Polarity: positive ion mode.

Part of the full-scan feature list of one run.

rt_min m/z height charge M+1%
0.51 124.087 6.1e5 - -
0.79 124.087 5.9e5 - -
0.95 124.087 5.9e5 - -
1.44 904.589 2.5e6 1 57
1.44 790.560 1.6e6 1 45
1.44 812.544 6.1e5 1 45
1.44 838.558 5.3e5 1 57
1.44 887.563 5.2e5 1 61
1.44 902.574 4.8e5 1 67
1.46 87.399 1.4e6 1 10
1.46 627.533 1.2e6 1 44
1.46 902.393 1.1e6 1 63
1.46 885.366 6.8e5 1 53
1.49 768.551 4.3e6 1 49
1.49 724.526 2.2e6 1 43
1.49 766.536 2.2e6 1 44
1.49 752.556 2.1e6 1 50
1.49 854.567 1.5e6 1 50
1.49 773.586 1.2e6 - -
1.49 814.630 1.2e6 1 41
1.49 750.539 1.2e6 1 50
1.49 449.337 8.6e5 - -
1.49 745.556 8.4e5 - -
1.49 780.588 5.6e5 1 46
1.49 740.521 5.2e5 1 59
1.49 654.331 5.1e5 1 56
1.49 87.062 5.0e5 - -
1.49 820.620 4.9e5 1 60
1.51 786.599 3.0e7 1 50
1.51 808.583 2.3e7 1 52
1.51 810.598 2.2e7 1 48
1.51 768.588 6.8e6 1 52
1.51 794.603 5.7e6 1 49
1.51 806.568 4.6e6 1 51
1.51 834.599 4.1e6 1 48
1.51 832.584 4.1e6 1 56
1.51 796.619 4.1e6 1 49
1.51 836.613 4.0e6 1 53
1.51 766.573 3.8e6 1 51
1.51 830.568 2.1e6 1 58
1.51 792.588 2.1e6 1 51
1.51 858.598 1.8e6 1 55
1.51 856.582 1.8e6 1 51
1.51 794.567 1.2e6 1 51
1.51 89.842 1.2e6 - -
1.51 84.620 1.2e6 - -
1.51 90.066 1.0e6 - -
1.51 86.951 9.8e5 - -
1.51 87.510 7.4e5 - -
1.51 518.369 6.9e5 1 25
1.51 257.185 6.4e5 - -
1.51 89.953 6.2e5 - -
1.51 719.540 5.5e5 - -
1.51 90.177 5.2e5 - -
1.51 800.614 5.1e5 1 52
1.54 391.284 9.0e6 1 25
1.54 784.582 8.6e6 1 43
1.54 84.508 2.4e6 1 6
1.54 774.598 1.8e6 1 46
1.54 149.023 1.7e6 1 11
1.54 796.582 1.1e6 1 59
1.54 754.536 1.1e6 1 48
1.54 84.284 9.2e5 1 13
1.54 798.595 5.8e5 1 40
1.56 760.583 4.8e7 1 47
1.56 732.553 2.2e7 1 45
1.56 782.568 2.0e7 1 50
1.56 758.567 1.8e7 1 44
1.56 706.537 5.0e6 1 44
1.56 746.568 3.9e6 1 47
1.56 746.605 3.9e6 1 45
1.56 730.537 3.5e6 1 45
1.56 780.552 3.4e6 1 50
1.56 718.573 3.0e6 1 43
1.56 772.583 2.5e6 - -
1.56 384.771 2.4e6 2 52
1.56 756.551 2.2e6 1 44
1.56 744.553 2.1e6 - -
1.56 704.523 2.0e6 1 47
1.56 744.589 1.8e6 1 47
1.56 184.073 1.3e6 - -
1.56 81.394 1.2e6 - -
1.56 716.558 1.0e6 1 46
1.56 770.562 9.0e5 1 39
1.56 772.619 8.9e5 1 45
1.56 804.552 6.5e5 - -
1.56 692.557 6.2e5 1 40
1.56 87.063 5.0e5 - -
1.59 393.285 1.4e7 1 21
1.59 376.259 4.7e6 1 25
1.59 434.312 2.9e6 1 24
1.59 399.250 1.2e6 1 16
1.59 256.850 1.1e6 - -
1.59 718.537 9.8e5 - -
1.59 862.624 7.6e5 1 49
1.59 720.551 5.7e5 1 58
1.61 352.160 5.9e5 1 26
1.61 78.174 4.9e5 - -
1.64 703.573 9.9e6 1 43
1.64 243.183 2.3e6 2 29
1.64 701.557 1.2e6 1 39
1.66 675.542 5.5e5 1 43
1.66 530.288 5.3e5 1 27
1.77 524.371 1.2e6 1 31
1.77 496.340 6.9e5 1 31
1.99 813.681 6.6e5 - -
2.09 335.105 2.6e6 1 17
2.09 228.196 1.3e6 - -
2.12 226.180 3.1e6 - -
2.17 176.071 7.6e5 1 12
2.19 244.190 2.4e6 - -
2.19 160.043 1.6e6 - -
2.22 212.164 8.9e5 - -
2.22 230.175 5.2e5 1 16
2.27 118.086 1.0e6 - -
2.29 440.120 3.4e6 1 18
2.29 424.125 3.1e6 1 16
2.29 423.129 7.6e5 - -
2.29 310.248 5.4e5 1 20
2.32 439.123 8.1e5 - -
2.40 124.087 7.5e5 - -
2.42 429.080 8.2e5 1 16
2.42 239.149 6.5e5 1 10
2.42 445.075 5.5e5 - -
2.47 195.123 2.0e6 1 8
2.50 601.237 5.5e5 1 25
2.55 470.131 5.2e6 - -
2.55 507.112 5.5e5 1 19
2.60 502.157 1.9e6 1 19
2.60 519.184 8.7e5 1 18
2.60 151.097 7.6e5 - -
2.60 452.120 5.4e5 - -
2.75 521.083 1.5e6 1 30
2.78 469.134 1.3e6 - -
2.78 171.076 1.2e6 - -
2.78 475.086 1.1e6 1 18
2.78 471.134 9.0e5 1 24
2.78 468.115 5.3e5 1 16
2.80 438.104 1.6e6 - -
2.83 170.045 2.6e6 1 8
2.85 188.055 1.5e6 - -
2.88 134.081 9.9e5 1 7
2.88 90.055 7.2e5 - -
2.90 123.055 9.2e5 1 8
2.90 304.299 6.1e5 - -
2.93 410.109 9.9e5 1 17
2.96 442.136 1.2e6 1 17
2.98 192.087 2.0e6 1 7
3.03 144.982 1.0e6 1 5
3.13 83.060 5.6e5 - -
3.18 326.125 2.9e7 1 11
3.18 325.129 6.9e6 - -
3.18 309.098 3.7e6 1 9
3.18 430.098 1.8e6 1 15
3.18 272.060 1.6e6 - -
3.18 331.080 1.1e6 1 10
3.18 367.151 1.1e6 1 12
3.18 484.163 9.7e5 1 14
3.18 308.102 9.3e5 - -
3.18 429.102 8.6e5 - -
3.18 277.072 5.2e5 1 10
3.18 423.141 5.0e5 - -
3.21 289.091 2.5e6 1 13
3.23 127.039 1.3e6 - -
3.26 354.120 6.7e6 1 12
3.26 185.092 6.2e6 1 9
3.26 353.123 1.6e6 - -
3.26 311.073 1.0e6 - -
3.28 359.075 6.5e5 1 14
3.28 319.083 5.9e5 - -
3.36 113.071 4.7e6 1 5
3.36 170.081 2.4e6 1 8
3.36 395.146 5.6e5 1 16
3.39 118.086 1.3e6 - -
3.39 232.154 7.6e5 1 15
3.39 398.109 5.0e5 1 12
3.71 338.125 6.3e5 1 13
3.81 143.081 1.0e6 - -
3.81 162.076 7.8e5 1 9
3.86 180.087 6.0e7 1 7
3.89 157.097 1.8e6 1 7
3.91 118.086 1.3e6 - -
3.96 457.118 7.1e5 - -
4.04 143.082 1.1e7 1 6
4.04 136.062 2.6e6 1 6
4.04 455.118 9.6e5 - -
4.06 387.070 8.6e5 - -
4.06 383.118 8.5e5 - -
4.06 130.050 7.9e5 - -
4.09 488.141 6.0e6 1 17
4.09 487.145 1.4e6 - -
4.09 125.071 7.5e5 1 9
4.11 456.115 4.1e6 - -
4.11 381.118 1.5e6 - -
4.11 199.071 4.9e5 - -
4.14 382.114 5.9e6 - -
4.14 335.105 1.4e6 - -
4.16 217.082 1.8e6 - -
4.16 493.097 9.8e5 1 17
4.19 734.567 7.6e5 1 40
4.21 732.553 2.5e6 - -
4.21 759.571 9.3e5 - -
4.21 129.105 5.1e5 - -
4.24 166.086 2.5e6 - -
4.24 426.104 2.2e6 1 15
4.26 425.108 5.1e5 - -
4.29 117.085 4.2e6 1 3
4.29 240.071 2.1e6 1 9
4.29 475.050 8.6e5 1 20
4.29 245.026 8.2e5 - -
4.29 205.034 5.7e5 - -
4.31 289.055 8.1e6 1 13
4.31 470.094 6.6e6 1 16
4.31 469.098 1.6e6 - -
4.33 220.118 2.1e6 - -
4.43 782.567 2.0e6 1 47
4.43 784.582 9.6e5 1 45
4.43 618.146 8.7e5 1 27
4.46 786.599 4.2e6 - -
4.46 808.583 2.2e6 1 52
4.46 758.567 1.9e6 - -
4.46 733.556 1.1e6 - -
4.46 454.134 7.8e5 - -
4.48 120.081 7.7e6 - -
4.48 464.161 1.3e6 1 11
4.48 628.173 1.3e6 1 17
4.48 811.602 1.2e6 1 51
4.48 201.087 7.4e5 1 13
4.48 511.121 5.8e5 - -
4.51 128.101 1.5e6 - -
4.51 126.101 8.1e5 - -
4.56 176.113 4.3e7 1 0
4.56 166.086 2.3e7 1 10
4.56 175.110 3.8e6 - -
4.56 172.106 1.8e6 - -
4.56 397.113 6.1e5 - -
4.58 129.105 1.9e7 - -
4.58 398.109 2.3e6 - -
4.58 148.060 2.1e6 - -
4.58 586.200 1.6e6 1 12
4.58 424.125 9.5e5 - -
4.58 576.172 9.2e5 1 28
4.58 409.113 6.6e5 - -
4.58 121.084 6.4e5 - -
4.58 706.537 5.9e5 - -
4.66 410.109 2.4e6 1 15
4.66 440.120 8.3e5 - -
4.71 148.060 2.4e6 - -
4.76 427.124 2.3e6 - -
4.78 120.066 1.3e6 1 5
4.78 83.060 5.9e5 - -
4.78 206.066 5.3e5 - -
4.83 428.120 9.5e6 1 15
4.83 433.075 2.1e6 - -
4.85 432.079 5.2e5 - -
4.88 132.102 1.7e6 - -
4.93 132.102 5.9e6 - -
4.98 139.119 6.2e6 - -
4.98 247.092 7.5e5 1 10
4.98 222.097 6.0e5 - -
5.03 132.102 1.5e7 - -
5.03 173.092 1.2e7 1 8
5.08 541.192 7.2e5 - -
5.08 129.066 5.7e5 - -
5.08 111.055 5.2e5 - -
5.11 549.206 1.3e6 1 18
5.11 83.060 5.8e5 - -
5.16 139.119 1.3e7 - -
5.16 542.189 2.8e6 1 23
5.16 524.178 1.1e6 1 23
5.16 584.199 6.5e5 - -
5.18 132.102 1.9e7 - -
5.18 86.096 3.8e6 - -
5.18 308.097 6.1e5 - -
5.21 531.195 5.2e5 1 16
5.33 124.087 6.4e5 - -
5.46 204.123 1.4e6 1 11
5.58 127.039 5.0e5 - -
5.61 173.056 7.7e5 1 7
5.61 420.149 5.0e5 - -
5.68 304.150 5.6e5 - -
5.71 120.066 2.0e6 - -
5.73 133.105 2.1e6 1 3
5.76 138.116 9.5e5 - -
5.78 132.102 3.0e7 1 7
5.78 102.055 1.7e6 - -
5.78 162.076 1.5e6 - -
5.78 263.076 1.2e6 1 13
5.78 104.071 5.1e5 - -
5.81 139.119 2.1e7 1 0
5.81 86.096 7.4e6 1 6
5.81 92.110 3.6e6 - -
5.81 289.091 9.5e5 - -
5.85 120.066 4.2e6 - -
5.93 104.071 7.0e5 - -
5.98 192.050 1.1e6 - -
6.00 150.058 1.1e7 1 7
6.00 120.066 7.5e6 1 4
6.00 205.097 4.6e6 1 12
6.00 188.071 4.3e6 1 12
6.00 143.082 1.2e6 1 7
6.00 216.134 1.1e6 - -
6.00 109.063 9.5e5 - -
6.00 199.108 7.0e5 - -
6.00 530.152 6.9e5 1 22
6.00 124.087 6.7e5 - -
6.00 104.053 6.6e5 - -
6.03 156.072 2.6e7 - -
6.03 138.049 7.0e6 - -
6.03 102.055 6.6e6 - -
6.03 133.032 4.4e6 1 6
6.03 158.068 1.2e6 - -
6.03 155.069 1.2e6 - -
6.10 203.103 1.5e7 1 9
6.10 233.077 9.4e5 - -
6.13 102.055 6.9e6 1 5
6.23 143.082 1.2e6 - -
6.28 100.112 7.5e5 - -
6.30 222.097 6.9e5 1 9
6.30 141.066 6.3e5 1 8
6.33 159.076 8.6e5 1 8
6.45 132.102 3.7e6 - -
6.53 178.123 6.6e5 1 11
6.71 307.113 1.5e6 1 13
6.71 203.139 6.4e5 1 10
6.73 173.056 5.7e5 1 6
6.73 158.154 5.5e5 1 11
6.83 124.100 2.8e6 - -
6.91 118.086 5.1e6 1 5
6.91 124.100 3.8e6 - -
6.91 120.066 3.3e6 - -
6.93 77.091 9.2e5 - -
6.98 230.186 1.8e6 1 11
7.06 88.112 8.1e5 1 6
7.08 116.071 6.3e7 - -
7.08 70.065 1.5e6 - -
7.13 122.084 1.4e7 - -
7.13 205.118 9.3e5 1 11
7.16 165.051 9.5e5 1 12
7.16 170.129 9.1e5 1 9
7.18 70.065 1.6e6 1 6
7.18 241.154 6.7e5 1 15
7.18 594.145 5.3e5 1 26
7.18 526.157 5.1e5 1 24
7.18 573.205 5.1e5 1 17
7.21 116.071 6.9e7 1 6
7.21 474.126 4.4e6 1 18
7.21 456.115 4.0e6 1 16
7.21 554.152 2.0e6 1 22
7.21 572.162 1.2e6 1 24
7.21 687.224 1.1e6 1 28
7.21 473.129 1.1e6 - -
7.21 455.118 1.0e6 - -
7.21 438.104 9.3e5 1 18
7.21 75.075 7.0e5 - -
7.21 191.103 6.1e5 - -
7.21 461.070 5.8e5 1 16
7.21 121.081 5.6e5 - -
7.23 396.094 1.5e6 1 15
7.23 479.081 1.4e6 1 16
7.23 405.113 7.7e5 1 16
7.23 157.061 4.8e5 - -
7.26 462.124 3.0e6 1 21
7.26 468.137 5.5e5 - -
7.28 364.087 2.1e6 1 14
7.28 347.060 1.3e6 1 13
7.28 194.048 8.2e5 - -
7.31 192.108 2.8e6 - -
7.31 132.102 7.6e5 - -
7.33 247.092 1.8e6 1 10
7.36 442.099 3.6e6 1 16
7.38 441.103 8.3e5 - -
7.43 192.108 1.9e7 1 0
7.43 182.081 1.3e7 1 9
7.43 174.085 3.5e6 1 1
7.43 145.100 3.2e6 - -
7.43 165.055 2.9e6 1 8
7.43 136.076 2.7e6 1 9
7.43 191.105 1.3e6 - -
7.43 424.088 1.0e6 1 17
7.43 188.101 6.2e5 - -
7.43 127.076 5.3e5 - -
7.46 444.149 1.2e6 1 23
7.46 130.068 9.9e5 - -
7.46 447.055 6.4e5 1 18
7.48 454.177 1.8e6 1 11
7.48 262.092 6.1e5 1 13
7.48 384.152 5.7e5 1 11
7.51 189.087 1.1e6 1 7
7.53 263.076 1.2e7 1 11
7.53 104.071 5.3e5 - -
7.56 378.139 2.9e6 1 18
7.56 245.065 2.9e6 1 11
7.56 285.057 8.4e5 - -
7.58 89.034 2.8e6 - -
7.58 321.129 8.7e5 1 13
7.63 206.102 5.6e6 1 8
7.63 120.066 1.1e6 - -
7.66 162.112 7.7e6 1 8
7.68 104.071 6.4e5 - -
